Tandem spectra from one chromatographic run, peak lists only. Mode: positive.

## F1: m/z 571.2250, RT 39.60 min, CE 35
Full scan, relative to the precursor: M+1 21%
Peak m/z, relative abundance
213.1026, 23.6
360.3409, 15.9
377.0292, 16.6
378.2197, 21.8
395.2194, 24.6
424.9476, 16.4
449.2800, 15.4
450.3709, 34.2
553.2275, 87.0
554.1678, 100.0

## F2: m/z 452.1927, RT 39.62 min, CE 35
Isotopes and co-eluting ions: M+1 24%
Peak m/z, relative abundance
144.0493, 11.5
252.1643, 2.3
270.1944, 30.3
271.2852, 7.3
288.1929, 100.0
289.2473, 20.9
306.1504, 6.0
390.2842, 2.2
408.2807, 5.8
409.3317, 2.1

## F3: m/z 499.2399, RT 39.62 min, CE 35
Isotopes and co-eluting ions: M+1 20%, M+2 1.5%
Peak m/z, relative abundance
160.9837, 4.7
162.0221, 2.6
179.0430, 9.1
193.0829, 14.9
233.1534, 2.0
268.0137, 1.3
308.1124, 100.0
371.0281, 2.7
482.3498, 1.7

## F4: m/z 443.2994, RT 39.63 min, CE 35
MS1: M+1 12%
Peak m/z, relative abundance
156.0756, 25.7
158.0790, 16.2
175.1124, 59.8
228.2437, 5.1
269.2117, 3.2
271.2524, 100.0
288.3081, 8.8
397.4285, 2.8
401.4124, 5.6
425.4125, 39.2

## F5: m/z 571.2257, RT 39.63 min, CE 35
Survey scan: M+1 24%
Peak m/z, relative abundance
230.9705, 29.3
377.0714, 53.8
378.1025, 25.7
411.3039, 27.9
424.9832, 65.6
449.3175, 72.9
450.2769, 100.0
527.2448, 40.1
553.2316, 83.7
554.3245, 97.7

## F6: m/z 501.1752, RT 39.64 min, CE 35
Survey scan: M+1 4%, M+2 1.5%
Peak m/z, relative abundance
161.0280, 4.8
161.9721, 3.1
179.0302, 9.3
193.0401, 18.3
194.1141, 5.1
308.1431, 100.0
309.1798, 31.3
351.1628, 2.6
371.0068, 3.4
483.1703, 2.0

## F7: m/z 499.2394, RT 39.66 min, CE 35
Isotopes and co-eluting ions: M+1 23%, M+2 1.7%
Peak m/z, relative abundance
160.9997, 5.0
161.9650, 2.6
179.0386, 8.3
193.1080, 16.5
233.0736, 2.3
308.1065, 100.0
371.0417, 2.8
481.3170, 1.2
482.3223, 1.8

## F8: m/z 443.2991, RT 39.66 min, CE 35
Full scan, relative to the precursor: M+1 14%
Peak m/z, relative abundance
156.0757, 31.1
157.0960, 4.6
158.0819, 11.1
175.1269, 65.9
226.1783, 3.5
268.9505, 7.0
271.2320, 100.0
288.2759, 7.7
401.4054, 4.3
425.4091, 42.2

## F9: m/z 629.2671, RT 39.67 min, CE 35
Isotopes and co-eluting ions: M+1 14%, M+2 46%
Peak m/z, relative abundance
360.2632, 27.0
417.3235, 47.5
435.1627, 33.8
447.1686, 26.0
453.0386, 97.9
465.0961, 76.2
482.9821, 87.4
584.4220, 25.8
610.5974, 100.0
611.3869, 48.2

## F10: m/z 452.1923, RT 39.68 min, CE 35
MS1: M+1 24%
Peak m/z, relative abundance
144.0108, 12.4
145.0764, 8.0
270.1484, 25.8
271.1585, 32.6
272.2336, 9.1
288.1757, 66.1
289.1277, 100.0
290.1708, 27.7
307.2990, 5.7
409.3380, 8.4

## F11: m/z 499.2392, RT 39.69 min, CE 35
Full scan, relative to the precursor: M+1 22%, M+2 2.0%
Peak m/z, relative abundance
160.9990, 4.2
162.0799, 2.3
179.0017, 8.9
193.0435, 16.3
233.0995, 1.7
308.1210, 100.0
371.0531, 2.3
482.3029, 2.4

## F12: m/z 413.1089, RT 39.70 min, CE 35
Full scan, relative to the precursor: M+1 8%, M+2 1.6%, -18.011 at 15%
Peak m/z, relative abundance
166.1700, 12.7
172.1927, 11.9
204.9711, 17.5
253.1575, 13.2
272.0572, 10.8
369.6533, 16.7
383.0137, 14.9
394.3181, 100.0
395.3315, 55.5
403.4156, 18.5

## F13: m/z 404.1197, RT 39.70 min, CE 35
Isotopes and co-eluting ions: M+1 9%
Peak m/z, relative abundance
241.1996, 100.0
242.2154, 31.8
248.8167, 22.8
268.1666, 8.7
351.0738, 8.3
359.2654, 7.7
377.3051, 25.5
385.1862, 10.8
386.0585, 50.8
386.8140, 68.0

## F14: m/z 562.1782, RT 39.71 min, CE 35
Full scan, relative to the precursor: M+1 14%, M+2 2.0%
Peak m/z, relative abundance
345.1377, 10.2
359.1783, 6.0
363.0272, 5.3
377.1437, 17.3
380.9633, 7.1
395.0898, 100.0
400.3416, 2.5
412.8901, 59.2
527.1011, 2.8
544.3383, 5.3

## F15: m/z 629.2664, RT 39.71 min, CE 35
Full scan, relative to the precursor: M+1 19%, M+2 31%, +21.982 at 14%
Peak m/z, relative abundance
247.1180, 16.4
306.9635, 24.2
435.2939, 16.9
447.0420, 20.7
453.1144, 100.0
465.2936, 43.2
482.9611, 66.1
497.4462, 17.1
593.0410, 18.6
611.0533, 93.8

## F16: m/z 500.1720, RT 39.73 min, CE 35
Peak m/z, relative abundance
161.0825, 6.9
162.0038, 1.4
179.0564, 8.8
193.0063, 15.3
233.1399, 1.5
308.1332, 100.0
339.1385, 1.6
370.8736, 2.7
481.2693, 2.6
482.3419, 4.6

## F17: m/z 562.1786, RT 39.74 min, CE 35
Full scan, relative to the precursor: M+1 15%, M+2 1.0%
Peak m/z, relative abundance
327.0430, 2.9
345.0599, 12.1
359.0702, 4.3
362.9443, 4.3
377.2303, 15.6
381.0576, 4.1
394.9957, 100.0
412.3043, 8.0
412.9114, 53.1
544.3072, 4.2

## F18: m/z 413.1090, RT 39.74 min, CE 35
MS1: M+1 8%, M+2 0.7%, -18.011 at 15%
Peak m/z, relative abundance
251.2097, 18.9
308.0079, 21.8
346.2849, 14.7
358.9016, 13.0
377.1282, 12.2
394.2671, 100.0
395.1572, 96.3
396.4593, 12.1
397.8310, 16.7
403.6781, 23.6

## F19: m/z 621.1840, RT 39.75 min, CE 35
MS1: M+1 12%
Peak m/z, relative abundance
483.1854, 25.5
501.2718, 9.6
507.3262, 1.5
525.2874, 5.1
537.2410, 6.6
549.3743, 3.3
555.1529, 12.6
567.2906, 5.0
585.2247, 21.3
603.2821, 100.0

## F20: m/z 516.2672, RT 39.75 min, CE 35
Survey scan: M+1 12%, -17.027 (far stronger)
Peak m/z, relative abundance
324.9040, 33.6
354.1396, 23.6
369.3718, 95.4
412.1094, 23.8
450.1510, 24.4
471.3995, 17.7
481.1924, 20.8
497.5008, 49.1
498.3575, 91.6
499.2604, 100.0

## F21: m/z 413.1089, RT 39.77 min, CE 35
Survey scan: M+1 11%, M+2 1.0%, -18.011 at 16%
Peak m/z, relative abundance
159.1782, 23.5
204.9362, 25.8
308.1833, 17.4
327.1632, 14.4
351.0673, 13.4
352.2534, 21.7
385.4330, 14.9
390.2569, 17.5
394.3679, 100.0
395.3600, 82.5

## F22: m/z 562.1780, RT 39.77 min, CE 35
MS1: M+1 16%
Peak m/z, relative abundance
345.1100, 12.5
359.0672, 5.4
362.9572, 3.8
377.1767, 15.6
381.0956, 4.2
395.0128, 100.0
412.3431, 12.8
413.0188, 45.3
543.3031, 3.9
544.2516, 3.2

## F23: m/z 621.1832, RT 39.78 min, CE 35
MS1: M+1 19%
Peak m/z, relative abundance
483.2762, 23.3
501.2797, 7.4
507.2856, 1.8
525.2682, 4.4
537.2550, 6.5
549.3770, 2.3
555.2806, 11.1
567.2543, 5.7
585.3088, 20.1
603.2285, 100.0

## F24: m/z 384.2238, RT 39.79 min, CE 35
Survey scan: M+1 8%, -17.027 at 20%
Peak m/z, relative abundance
158.9206, 4.9
185.1088, 4.9
205.0912, 100.0
213.0542, 11.7
274.8095, 3.2
281.0428, 3.1
295.0731, 14.1
320.8248, 2.8
338.6584, 5.0
367.2709, 4.3

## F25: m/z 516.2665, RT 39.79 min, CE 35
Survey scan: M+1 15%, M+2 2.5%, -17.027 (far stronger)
Peak m/z, relative abundance
256.1998, 9.3
304.2262, 12.0
308.1981, 16.0
369.2546, 9.4
397.0754, 8.7
434.2820, 10.9
475.4400, 11.5
498.4464, 98.7
499.4075, 100.0
508.4641, 11.9

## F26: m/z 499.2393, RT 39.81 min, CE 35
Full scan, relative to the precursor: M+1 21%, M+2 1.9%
Peak m/z, relative abundance
319.2226, 15.6
320.9350, 39.2
339.3102, 29.3
370.0761, 25.9
392.9429, 19.2
412.2921, 76.1
437.4852, 19.0
455.3402, 17.4
481.2721, 100.0
490.9486, 25.4

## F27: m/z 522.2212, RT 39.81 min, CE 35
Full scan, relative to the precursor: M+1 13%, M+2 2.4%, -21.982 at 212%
Peak m/z, relative abundance
301.1474, 7.9
345.1683, 27.5
346.1923, 100.0
360.2125, 19.0
391.0905, 6.2
402.1200, 6.9
432.3398, 7.3
465.1258, 9.9
478.3302, 18.9
504.4232, 38.5

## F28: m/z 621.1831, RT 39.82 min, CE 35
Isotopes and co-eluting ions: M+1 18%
Peak m/z, relative abundance
483.1767, 25.0
501.2654, 9.7
507.2849, 1.7
525.2836, 3.5
537.2553, 6.4
549.3224, 3.6
555.2206, 13.9
567.3126, 6.6
585.1603, 19.8
603.1865, 100.0

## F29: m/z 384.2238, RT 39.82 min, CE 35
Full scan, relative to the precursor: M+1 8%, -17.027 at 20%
Peak m/z, relative abundance
185.1507, 5.2
205.0642, 100.0
265.1003, 6.2
277.1812, 6.0
295.0367, 31.0
339.2302, 5.6
348.3365, 5.9
366.3690, 51.2
367.2562, 7.0
375.0187, 12.0

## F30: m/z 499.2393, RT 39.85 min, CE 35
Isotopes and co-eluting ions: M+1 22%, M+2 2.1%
Peak m/z, relative abundance
306.0224, 11.8
320.9344, 10.1
335.2043, 27.6
367.1805, 15.3
412.2453, 63.4
418.3682, 11.3
440.4687, 14.8
463.4181, 12.9
481.2632, 100.0
482.2983, 13.6

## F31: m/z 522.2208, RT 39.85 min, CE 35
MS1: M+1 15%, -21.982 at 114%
Peak m/z, relative abundance
321.7372, 6.8
342.1635, 14.7
343.0352, 7.2
345.2469, 54.7
346.3448, 100.0
393.3457, 14.7
416.1125, 11.5
456.0674, 9.0
484.3990, 7.2
504.4296, 86.2

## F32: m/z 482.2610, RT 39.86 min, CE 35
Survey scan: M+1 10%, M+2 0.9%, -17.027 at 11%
Peak m/z, relative abundance
290.0857, 19.1
320.3806, 17.3
332.2962, 16.3
379.2537, 20.7
417.4496, 20.3
436.2878, 17.9
446.2017, 34.6
463.9513, 100.0
465.3165, 31.5
466.1522, 19.1

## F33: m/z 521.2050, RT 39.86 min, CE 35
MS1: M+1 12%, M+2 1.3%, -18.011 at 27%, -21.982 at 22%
Peak m/z, relative abundance
345.2487, 100.0
346.0443, 3.4
359.1455, 3.5
377.3829, 2.3
446.5421, 2.4
454.7453, 2.8
460.4906, 1.5
475.3138, 3.1
503.1463, 13.4
504.2087, 2.0

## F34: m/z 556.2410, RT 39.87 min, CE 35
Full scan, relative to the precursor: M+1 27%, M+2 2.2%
Peak m/z, relative abundance
311.0554, 27.6
341.1481, 43.0
359.1486, 100.0
409.3877, 14.0
432.2987, 37.3
503.1389, 47.4
512.5164, 18.7
537.1631, 50.5
538.1920, 70.5
546.5557, 20.8

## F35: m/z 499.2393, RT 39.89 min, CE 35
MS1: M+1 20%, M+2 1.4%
Peak m/z, relative abundance
292.0186, 10.3
307.1082, 10.9
367.3082, 10.2
383.9113, 13.5
412.3023, 97.0
423.2219, 11.5
427.1243, 18.6
455.2328, 38.3
481.1593, 100.0
482.0956, 12.0

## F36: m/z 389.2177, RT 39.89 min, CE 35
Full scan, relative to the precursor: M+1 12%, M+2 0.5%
Peak m/z, relative abundance
120.9857, 7.1
191.0268, 25.5
209.0987, 100.0
227.0988, 31.3
327.3094, 35.0
343.2640, 35.4
345.1749, 13.5
371.2259, 41.5
372.3581, 27.4
380.4582, 7.7

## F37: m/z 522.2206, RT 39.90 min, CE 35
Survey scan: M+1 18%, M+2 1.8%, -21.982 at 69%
Peak m/z, relative abundance
177.1134, 11.0
181.1447, 31.9
306.0750, 9.7
345.3412, 31.3
346.3156, 100.0
478.5668, 24.6
502.2868, 13.0
503.7015, 52.5
504.4326, 40.6
508.2990, 14.3

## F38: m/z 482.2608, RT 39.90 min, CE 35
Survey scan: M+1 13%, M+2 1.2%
Peak m/z, relative abundance
150.0814, 11.6
241.2951, 16.5
274.2154, 10.8
301.2281, 12.0
318.2115, 18.1
438.3838, 12.0
451.3447, 13.1
463.3851, 22.0
464.2907, 100.0
465.2657, 12.1

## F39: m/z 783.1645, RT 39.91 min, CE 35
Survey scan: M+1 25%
Peak m/z, relative abundance
287.0991, 24.1
329.1771, 4.9
449.1561, 2.0
499.1404, 1.4
517.2645, 7.6
535.1116, 100.0
559.2507, 3.3
577.1552, 5.3
747.1638, 1.6
765.2643, 3.6

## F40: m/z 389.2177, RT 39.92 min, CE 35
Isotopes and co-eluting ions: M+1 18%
Peak m/z, relative abundance
149.0476, 7.4
191.0199, 19.1
209.1328, 100.0
226.8677, 60.4
286.3098, 6.6
327.1608, 9.1
343.2394, 13.3
345.2801, 10.5
371.2620, 21.5
372.1814, 5.9

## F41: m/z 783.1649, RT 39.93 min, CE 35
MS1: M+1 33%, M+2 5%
Peak m/z, relative abundance
287.1013, 24.7
329.2030, 5.0
353.1630, 1.1
449.1740, 2.1
517.1816, 6.6
535.1727, 100.0
559.1415, 2.9
577.2029, 4.6
747.1712, 1.4
765.0567, 4.9

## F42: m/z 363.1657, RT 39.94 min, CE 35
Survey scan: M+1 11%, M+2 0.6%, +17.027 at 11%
Peak m/z, relative abundance
154.9849, 3.7
164.8887, 4.0
182.9958, 25.6
200.9191, 15.0
257.1171, 1.3
273.2624, 2.2
317.2343, 2.6
327.2924, 3.6
343.2782, 1.2
345.1770, 100.0

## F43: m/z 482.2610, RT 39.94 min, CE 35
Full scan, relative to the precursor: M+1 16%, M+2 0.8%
Peak m/z, relative abundance
283.2604, 19.8
332.3497, 10.7
346.1045, 12.2
351.7911, 15.2
422.4015, 18.9
424.9865, 36.8
446.4496, 21.8
454.1033, 24.7
460.7068, 16.5
464.2752, 100.0

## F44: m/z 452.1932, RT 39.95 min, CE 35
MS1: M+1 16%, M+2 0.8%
Peak m/z, relative abundance
144.1035, 8.5
252.1907, 2.2
270.1946, 31.8
288.1288, 100.0
306.2138, 5.6
390.2121, 3.3
408.3336, 6.6
434.3308, 1.5

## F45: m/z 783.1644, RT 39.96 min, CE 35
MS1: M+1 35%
Peak m/z, relative abundance
287.1331, 26.6
329.2346, 5.3
449.2465, 2.2
499.2744, 1.2
517.1927, 7.9
535.1662, 100.0
559.2003, 2.8
577.1050, 4.7
747.2281, 1.7
765.0677, 4.2

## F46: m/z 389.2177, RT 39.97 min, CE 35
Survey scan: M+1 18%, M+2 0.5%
Peak m/z, relative abundance
149.0471, 10.2
163.1425, 5.0
173.1035, 4.9
191.0990, 15.6
209.0696, 100.0
226.9955, 30.8
327.1751, 4.2
345.3113, 5.7
371.1790, 13.1
372.0530, 4.4

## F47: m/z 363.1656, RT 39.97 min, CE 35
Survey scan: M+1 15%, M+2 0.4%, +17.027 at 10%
Peak m/z, relative abundance
155.1232, 2.5
164.9893, 3.1
182.9945, 30.4
200.9219, 17.1
317.0813, 2.0
327.1360, 6.9
334.7980, 1.3
345.1393, 100.0

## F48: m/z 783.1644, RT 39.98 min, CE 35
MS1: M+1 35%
Peak m/z, relative abundance
287.1570, 20.5
329.1785, 4.8
449.2072, 1.5
517.1920, 7.3
535.1695, 100.0
559.2046, 3.2
577.1561, 4.8
747.1280, 1.7
765.1766, 4.6

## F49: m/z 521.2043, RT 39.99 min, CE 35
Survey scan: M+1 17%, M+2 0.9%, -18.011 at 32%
Peak m/z, relative abundance
324.1259, 4.5
341.3937, 7.8
344.1424, 5.2
345.2649, 100.0
346.3679, 7.4
399.2149, 5.1
435.3347, 4.8
477.1952, 16.6
502.5891, 11.3
503.4420, 43.2

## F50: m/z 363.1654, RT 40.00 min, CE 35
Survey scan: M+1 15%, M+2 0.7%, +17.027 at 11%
Peak m/z, relative abundance
109.0240, 1.2
137.0035, 1.3
154.9914, 2.9
165.0895, 2.4
182.9811, 23.1
200.8487, 16.1
317.1781, 1.1
327.1967, 4.0
345.1848, 100.0

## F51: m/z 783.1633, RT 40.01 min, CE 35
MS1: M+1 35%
Peak m/z, relative abundance
287.1845, 21.1
329.2109, 4.5
449.1890, 1.6
517.2423, 7.1
535.1667, 100.0
559.2254, 2.8
577.1395, 4.9
747.2786, 1.6
765.1534, 4.9

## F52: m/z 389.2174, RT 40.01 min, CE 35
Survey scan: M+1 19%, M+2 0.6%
Peak m/z, relative abundance
183.0573, 19.5
192.0906, 32.0
209.0593, 66.4
210.1392, 100.0
226.8656, 19.3
227.9363, 65.4
344.9920, 15.0
354.9543, 14.1
372.0245, 93.1
373.3113, 18.6

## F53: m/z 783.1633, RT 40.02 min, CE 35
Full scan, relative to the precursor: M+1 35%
Peak m/z, relative abundance
287.0453, 17.8
288.1570, 14.2
329.1191, 5.1
517.3029, 4.2
518.2960, 7.1
535.1384, 37.8
536.1652, 100.0
537.2569, 8.6
578.1124, 6.5
766.1944, 9.0

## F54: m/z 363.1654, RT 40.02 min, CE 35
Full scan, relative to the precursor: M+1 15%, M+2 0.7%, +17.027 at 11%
Peak m/z, relative abundance
164.9687, 2.5
183.0230, 13.5
184.0343, 18.9
201.0005, 3.3
201.9216, 11.0
304.8497, 2.4
328.2466, 6.8
332.2599, 2.4
336.0261, 2.4
346.3218, 100.0

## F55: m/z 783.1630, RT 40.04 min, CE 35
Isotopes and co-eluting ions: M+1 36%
Peak m/z, relative abundance
287.1910, 22.5
329.2077, 4.6
449.2883, 1.6
517.2380, 7.0
535.1636, 100.0
559.2509, 3.3
577.1298, 5.1
747.2519, 2.0
765.2310, 4.4

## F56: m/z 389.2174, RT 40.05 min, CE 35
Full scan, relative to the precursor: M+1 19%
Peak m/z, relative abundance
183.0909, 17.3
192.1639, 21.3
209.1030, 51.1
210.0949, 100.0
226.9525, 33.1
227.9790, 30.0
345.2175, 17.7
354.1969, 11.5
372.1280, 65.9
381.2022, 11.8

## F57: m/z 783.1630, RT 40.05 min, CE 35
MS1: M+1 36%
Peak m/z, relative abundance
287.1233, 22.6
288.1722, 14.1
330.1971, 5.0
518.1876, 8.7
535.1682, 37.7
536.1533, 100.0
537.2496, 7.9
560.1397, 4.7
578.2043, 6.9
766.1835, 8.5

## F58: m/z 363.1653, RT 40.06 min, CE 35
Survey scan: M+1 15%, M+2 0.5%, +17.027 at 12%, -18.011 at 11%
Peak m/z, relative abundance
165.9921, 2.6
183.0783, 12.9
183.9642, 12.8
201.0258, 2.2
202.1969, 3.0
304.1897, 1.0
318.2067, 1.5
328.1339, 4.5
346.2827, 100.0

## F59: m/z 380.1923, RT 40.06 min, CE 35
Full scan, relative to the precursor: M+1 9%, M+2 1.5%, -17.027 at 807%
Peak m/z, relative abundance
136.0226, 10.4
291.2687, 8.6
295.2829, 6.5
306.1639, 6.8
322.3373, 5.4
334.1393, 5.3
344.2456, 7.3
352.2151, 7.7
362.2912, 100.0
363.1849, 56.9

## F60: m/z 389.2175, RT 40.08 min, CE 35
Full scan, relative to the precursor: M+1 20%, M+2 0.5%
Peak m/z, relative abundance
182.9440, 14.3
191.0674, 11.2
192.1389, 12.7
209.0677, 59.2
210.1336, 100.0
227.0129, 10.1
227.9998, 31.8
345.2060, 21.5
372.2851, 36.1
380.7735, 16.6

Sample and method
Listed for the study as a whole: Petroselinum crispum, blank sample
Acquired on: LTQ-FT (Thermo Fisher Scientific)
This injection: organism: Petroselinum crispum; treatment: cultivation shelf grown; tissue: shoot; cultivar: Paramount
Study: LC-MS analysis of parsley
Repository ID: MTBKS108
